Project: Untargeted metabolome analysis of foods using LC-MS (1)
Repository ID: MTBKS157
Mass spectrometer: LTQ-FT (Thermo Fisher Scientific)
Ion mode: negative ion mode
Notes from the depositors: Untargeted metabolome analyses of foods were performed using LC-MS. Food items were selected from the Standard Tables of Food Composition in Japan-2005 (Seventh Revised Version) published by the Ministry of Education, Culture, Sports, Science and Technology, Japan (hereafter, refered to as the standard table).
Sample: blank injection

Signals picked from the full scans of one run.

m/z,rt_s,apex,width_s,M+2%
352.854,306,7.0e3,10,-
190.929,309,2.9e3,14,-
316.948,632,3.9e3,14,-
588.897,632,3.6e3,14,-
384.935,632,3.6e3,14,-
452.923,632,3.2e3,14,-
520.910,632,3.0e3,14,-
656.885,632,2.9e3,14,-
219.106,2945,2.9e3,31,-
233.121,3221,3.5e3,36,-
247.137,3482,4.3e3,38,-
261.153,3739,6.9e3,37,-
516.977,3742,2.3e3,1311,-
242.176,3762,5.6e3,20,-
275.168,3963,5.4e3,66,-
280.983,3972,5.3e3,32,-
275.168,3983,8.4e3,35,-
333.210,4001,2.3e3,35,-
285.126,4006,3.5e3,26,-
289.184,4162,4.1e3,113,-
347.226,4231,3.3e3,40,-
271.173,4234,2.3e3,40,-
289.184,4237,1.1e4,48,5
357.247,4303,2.5e3,123,-
252.074,4366,6.2e3,11,-
613.837,4371,2.2e3,21,-
706.231,4374,2.5e3,10,-
630.011,4376,4.3e3,19,-
1138.435,4379,4.7e3,10,-
389.236,4379,2.6e3,10,-
287.048,4381,1.3e4,39,-
439.219,4381,2.4e3,47,-
516.727,4383,4.0e3,19,-
964.838,4386,2.6e4,31,-
690.550,4386,9.8e3,27,-
481.781,4386,7.6e3,26,-
789.193,4386,7.0e3,29,-
394.603,4386,6.4e3,24,-
844.094,4386,6.4e3,20,-
424.957,4386,5.8e3,22,-
